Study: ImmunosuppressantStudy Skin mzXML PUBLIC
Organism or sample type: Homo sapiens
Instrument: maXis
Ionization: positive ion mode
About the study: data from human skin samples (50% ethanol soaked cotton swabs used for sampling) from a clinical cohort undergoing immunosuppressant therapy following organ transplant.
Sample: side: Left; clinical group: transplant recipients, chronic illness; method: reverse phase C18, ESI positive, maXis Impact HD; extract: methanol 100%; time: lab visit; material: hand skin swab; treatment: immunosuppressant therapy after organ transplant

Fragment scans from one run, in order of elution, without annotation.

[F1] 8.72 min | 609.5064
131.0884,7 135.0780,4 138.1387,4 149.0923,5 153.0906,6 159.0850,4 163.1168,5 168.0998,5 171.1366,4 183.0690,6 189.1679,6 195.1026,5 207.1324,5 229.1075,5 237.1252,4 257.1533,4 264.1664,6 275.1668,6 291.1552,5 293.1761,5 313.2539,5 323.1678,6 411.3547,7 421.2611,4 421.3661,4 606.4454,6 607.4518,9 609.5076,100.

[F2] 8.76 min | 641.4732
149.0975,4 155.1063,4 175.1499,4 209.1201,7 211.0933,42 213.1151,5 255.1840,4 309.2791,5 315.3081,4 331.1539,4 333.1671,5 359.2589,5 361.1991,4 383.2204,6 385.1964,18 385.2327,10 386.1999,4 386.2313,6 387.2134,5 389.2262,5 397.3752,4 401.2332,5 411.3624,7 507.4035,5 638.3831,5 638.5107,6 639.4555,16 641.4739,100.

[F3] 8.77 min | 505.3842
159.1162,7 163.1099,4 171.1417,7 175.1509,5 203.1417,4 209.0884,7 237.1124,4 279.1847,5 359.2229,8 503.2814,7 503.3553,6 503.4130,4 505.3853,100.

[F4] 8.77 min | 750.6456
126.0633,5 141.0915,5 149.1319,5 151.0951,5 151.1114,6 175.1321,5 177.1146,4 181.0802,6 205.9671,4 209.0803,4 223.1351,5 227.1991,4 241.2199,5 255.2307,53 256.2334,15 269.2452,8 283.2622,100 284.2670,20 285.2786,4 311.2977,7 313.1996,6 365.2632,4 389.2140,5 443.2879,6 491.3047,4 747.5273,15 748.5283,11 749.0212,5.

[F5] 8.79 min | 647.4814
133.1015,9 159.1086,7 161.1305,7 165.0537,9 207.1377,8 209.0755,8 225.1083,8 243.1395,7 283.2653,8 296.2241,6 297.2739,9 323.1572,10 333.1796,6 335.1847,11 347.2162,9 351.3068,7 361.2026,21 363.2110,12 389.2925,7 391.2463,100 392.2486,20 486.9347,6 507.3634,13 561.4134,9 594.3629,6 644.4598,8 645.4669,78 647.4811,84.

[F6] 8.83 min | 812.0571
87.0453,100 117.0921,50 131.0875,27 145.0870,22 175.1340,22 203.1267,50 204.1259,39 227.1269,22 233.1705,21 239.1553,18 261.1703,32 273.1817,23 278.2521,24 283.2639,48 284.2652,31 292.1983,20 319.2115,33 407.3053,21 417.2388,33 475.2892,18 529.3044,17 559.3651,17 634.5762,24 635.5777,27 649.4156,30 652.5878,21 809.5856,25 812.0513,37.

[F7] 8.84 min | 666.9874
151.1096,27 173.1531,100 183.1042,32 189.1337,26 195.1063,30 199.1690,24 214.1553,24 223.0885,35 227.1311,31 227.2038,38 231.1962,22 255.2321,26 279.1561,23 283.2623,32 284.2622,30 292.2448,22 309.2807,31 310.2900,28 311.3042,22 359.2240,51 369.2636,24 387.2734,29 415.2167,28 429.2754,34 663.4831,42 664.4725,45 664.5560,30 665.4681,50.

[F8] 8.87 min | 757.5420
133.0861,7 177.1175,8 189.1123,11 213.1104,6 227.2021,17 228.2013,9 275.1679,7 307.1508,8 309.2749,7 345.2015,11 401.2287,17 411.3649,8 429.2725,7 431.2636,8 447.2704,9 459.3002,7 473.2504,8 483.3625,7 501.2791,13 502.2806,10 503.2923,8 561.4188,7 589.4841,8 715.4977,7 754.5381,7 755.0763,7 755.5181,18 757.5359,100.

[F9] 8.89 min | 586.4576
81.0715,6 145.1024,6 157.1013,7 175.1154,5 213.1104,5 227.2031,5 263.1665,7 301.1393,23 303.1530,8 304.1530,5 305.1727,7 317.1734,16 318.1747,5 319.1813,6 329.2109,14 330.2155,5 331.1857,5 332.1907,5 393.3488,7 397.3446,22 398.3491,10 411.3013,6 411.3611,100 412.3636,41 413.3689,12 519.4113,5 583.4486,5 584.4489,6.

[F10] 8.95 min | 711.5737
89.0608,2 115.0758,2 133.0911,2 155.1045,1 193.1300,2 235.1662,1 257.2401,1 277.1986,1 283.2645,6 284.2668,3 285.2746,2 321.2414,2 345.2432,2 359.2182,2 361.2359,2 375.2137,2 401.2331,2 415.2139,1 415.2780,1 423.3167,2 427.2419,2 429.2603,3 430.2626,2 431.2752,3 708.5489,1 709.4908,2 709.5625,2 711.5734,100.

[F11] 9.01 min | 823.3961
89.0610,92 113.0575,36 115.0769,30 119.0518,99 133.0860,94 145.0697,73 147.0518,68 149.0434,34 157.1529,29 163.0777,61 167.0544,36 175.1343,37 177.1100,94 189.0919,42 193.0743,33 199.1238,29 207.1051,100 208.1027,33 221.0910,30 239.0954,44 243.2900,30 251.1311,68 299.0626,39 371.0986,37 571.6013,30 820.5712,51 820.6146,30 821.5462,39.

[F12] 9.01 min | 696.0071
115.1109,38 117.0935,41 149.0954,31 151.1075,39 173.1555,72 175.1140,32 183.1387,33 189.1096,62 191.1465,32 223.1270,31 231.1954,49 283.1212,38 374.2288,40 377.2302,53 381.2225,37 383.2003,32 413.2603,33 415.2106,31 488.3099,33 541.3876,36 543.4145,33 545.3788,38 630.4464,31 677.4680,33 693.4358,67 693.5068,100 693.5645,43 694.5024,61.

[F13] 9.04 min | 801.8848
89.0599,54 119.0541,80 133.0848,97 163.0780,50 173.1405,32 177.1135,38 193.1236,38 203.1245,42 207.1033,50 213.1131,42 225.0403,37 249.1507,33 251.0872,37 279.1581,44 305.1366,35 307.1532,36 307.2669,96 308.2646,43 317.1725,37 401.1937,33 411.3570,36 475.2809,32 479.4710,32 515.2610,44 645.4683,33 798.5400,33 798.6397,36 799.5610,100.

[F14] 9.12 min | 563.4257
111.0801,3 121.1045,3 133.1129,4 135.1170,8 147.1154,4 151.1180,3 167.1171,3 211.0957,3 238.1961,3 253.2173,3 255.2211,3 279.0653,4 279.1626,3 281.2430,9 282.2553,6 298.3460,3 305.1539,3 310.3083,4 383.2626,3 414.2146,3 450.3236,4 457.3005,4 463.2855,4 515.3543,3 531.6684,4 561.3218,4 561.4144,5 563.4265,100.

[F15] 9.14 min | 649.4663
101.0732,8 109.1017,7 119.0883,15 125.0978,7 151.1067,6 193.0858,7 211.0936,38 212.0963,10 283.2639,23 309.2821,8 333.1703,17 334.1726,7 335.1898,11 363.1803,6 363.2162,9 371.2453,14 391.2372,12 393.2281,29 411.3608,9 439.3788,11 461.3577,9 505.3542,9 608.4731,6 642.7999,7 646.4725,27 647.3569,7 647.4811,41 649.4662,100.

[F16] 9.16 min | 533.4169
156.8910,3 169.0408,4 177.0902,3 221.0084,4 223.1392,4 225.1726,4 243.1712,3 249.0965,3 250.1512,4 261.1887,3 262.1729,4 270.2420,11 275.1535,4 317.2068,4 530.3796,4 531.3547,4 531.4152,5 531.4790,3 533.4144,100.

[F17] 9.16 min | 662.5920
113.1360,3 117.0908,3 185.1387,3 185.1874,3 188.1094,3 227.1974,4 241.1530,3 255.2310,43 263.1643,3 267.2333,7 269.2471,10 270.2490,3 281.2555,3 283.2623,100 284.2646,25 285.2640,4 301.2844,3 307.2589,7 309.2790,4 311.2935,5 347.2173,11 348.2221,4 377.2273,6 403.2449,11 404.2481,3 405.2557,4 659.4881,15 660.4919,16.

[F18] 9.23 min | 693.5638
101.0760,4 161.0945,3 184.1024,2 213.1814,3 223.1334,3 227.2007,23 249.1507,2 255.1781,2 255.2323,21 256.2345,3 257.2351,2 261.1488,3 283.2665,6 284.2638,3 299.2602,2 309.2799,9 310.2813,3 377.2298,2 379.2442,3 401.2334,3 413.2529,2 433.2985,4 434.2929,3 633.4789,2 690.5187,6 690.9706,3 691.5246,11 693.5625,100.

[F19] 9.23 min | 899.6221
87.0466,75 133.0882,70 145.0836,26 177.1143,32 189.0883,26 203.1283,62 207.1410,23 221.1373,28 233.1788,34 261.1722,23 283.2614,34 287.1918,24 297.2847,25 309.2787,29 341.1941,24 514.3680,27 533.3291,34 613.4091,39 615.4231,37 643.3934,25 689.4529,25 707.4596,23 823.5385,23 882.5869,27 895.6682,52 896.6208,30 896.6575,36 897.6703,100.

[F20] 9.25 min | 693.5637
126.0634,4 149.0955,2 179.1107,3 185.1602,4 199.1711,11 221.1537,3 227.1993,10 228.2101,4 231.1359,3 233.1550,4 240.1581,2 243.1766,3 255.2319,4 269.2460,3 279.1982,3 283.1102,3 283.2634,14 284.2695,4 309.2776,10 310.2804,4 359.2172,4 378.2283,3 690.5004,7 690.5371,10 690.6295,2 691.4543,6 691.5286,10 693.5633,100.

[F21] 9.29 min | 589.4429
61.0679,2 122.1058,2 142.1245,3 183.1062,2 219.2027,2 252.9617,2 253.1454,2 275.1250,2 277.1506,3 279.1540,5 280.1869,2 303.2026,3 305.1709,3 331.2266,4 331.3307,3 332.2289,3 347.2166,4 389.3054,2 395.3746,3 433.3415,2 440.2045,2 447.3488,3 461.3350,3 534.3961,3 586.4910,4 587.4305,7 587.5455,10 589.4402,100.

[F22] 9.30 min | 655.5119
110.1062,5 139.0761,3 145.1042,5 157.0943,3 163.0742,4 165.1278,4 209.1228,3 245.2239,4 257.2375,3 269.2457,4 283.2586,3 309.2815,4 310.2855,3 319.1945,4 345.2032,8 347.2192,11 348.2339,4 361.1976,4 361.2366,5 362.2401,4 374.2362,3 375.2090,3 399.2174,6 399.2899,4 653.2972,3 653.5146,6 653.5343,6 655.5094,100.

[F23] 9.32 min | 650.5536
115.0780,7 185.1499,10 199.1709,14 211.0929,7 217.1584,6 227.2006,23 237.1337,6 255.2285,17 259.1790,6 263.1697,7 283.2621,34 284.2646,11 335.1815,9 363.2139,15 364.2191,7 369.2357,8 391.2093,15 392.2126,7 468.3294,6 504.3666,7 606.4296,6 617.4249,6 630.5776,6 647.4496,65 648.1008,17 648.4434,100 648.6901,6 648.7748,24.

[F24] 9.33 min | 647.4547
117.0874,32 153.1271,20 175.1336,20 177.1224,17 181.0866,20 225.1274,16 233.1734,16 255.1520,18 283.2605,13 309.2783,42 310.2763,24 313.1975,16 335.1815,13 347.2126,29 361.2363,34 363.2137,47 371.2381,23 391.2082,15 395.3731,14 438.2890,16 448.2881,15 563.3903,15 589.7689,15 603.4688,14 644.4870,14 645.4733,58 645.6136,21 647.4502,100.

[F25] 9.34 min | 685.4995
101.0748,7 109.1055,9 121.0983,8 135.1216,7 137.1301,7 219.2026,9 281.2465,95 282.2533,16 301.2137,8 309.2754,16 317.1718,9 347.2176,8 373.2021,12 377.2341,10 399.2145,12 401.2300,100 402.2335,29 403.2366,17 405.2174,8 429.2683,10 430.3125,7 431.2399,8 431.2812,11 681.5312,10 682.5527,28 683.4860,28 683.5562,23 685.4995,74.

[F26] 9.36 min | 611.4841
47.9355,1 105.0890,2 111.0813,2 151.1120,1 157.0828,1 166.0952,1 187.1134,1 199.1676,1 215.1411,1 241.2082,1 243.1824,1 255.1933,1 259.1309,1 273.2272,2 283.2650,3 311.1490,2 317.1812,1 327.1947,3 327.2324,1 329.2188,1 343.1685,1 347.2237,1 352.3281,1 423.2035,2 608.5303,3 609.3951,1 609.4694,2 611.4846,100.

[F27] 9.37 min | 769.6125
124.0869,4 125.0944,3 214.1346,3 227.1263,8 255.2309,4 258.2437,3 267.1551,3 284.2684,9 285.2570,4 431.2754,4 483.3666,6 485.2862,17 486.2905,6 487.3008,10 488.3058,6 512.3272,4 513.3159,4 515.3356,7 515.3704,3 591.4480,3 633.5129,4 661.4614,4 706.9406,3 733.9867,3 766.5873,4 767.4346,5 767.5467,17 769.6129,100.

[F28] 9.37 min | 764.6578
89.0619,5 117.0935,4 133.0843,6 175.1318,4 186.1232,4 227.1377,4 233.1668,5 255.2335,43 256.2346,10 268.1585,5 269.2464,35 270.2485,5 283.2624,100 284.2654,14 285.2733,5 297.2776,15 298.2856,5 311.2917,7 353.2336,6 367.2126,4 445.2891,4 467.3103,5 485.2778,4 505.3363,4 761.5600,11 762.5579,10 762.6026,6 764.6603,10.

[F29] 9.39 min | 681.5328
111.0802,10 139.0768,17 141.0913,16 147.1198,8 151.1122,18 153.0926,21 167.1044,11 177.0921,10 183.1032,13 209.1150,12 217.1577,17 223.1310,11 261.1472,21 267.1603,11 279.1594,10 285.2704,10 297.1685,26 343.2252,17 361.2349,15 379.2461,14 399.2099,13 401.2310,100 429.2678,12 678.5699,15 678.9290,10 679.4981,11 679.5402,36 681.5400,100.

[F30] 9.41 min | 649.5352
105.0749,2 117.0950,1 137.0990,2 147.0093,2 154.1023,1 195.1031,1 225.0769,4 309.2795,3 311.2786,2 313.2028,2 331.2105,3 341.1653,2 351.7104,2 362.1961,2 362.2393,2 363.2151,2 390.2578,2 429.2826,2 505.3274,2 505.3764,2 591.4589,2 602.5040,2 646.4828,3 647.2805,2 647.3646,6 647.4821,18 647.7516,3 649.5359,100.
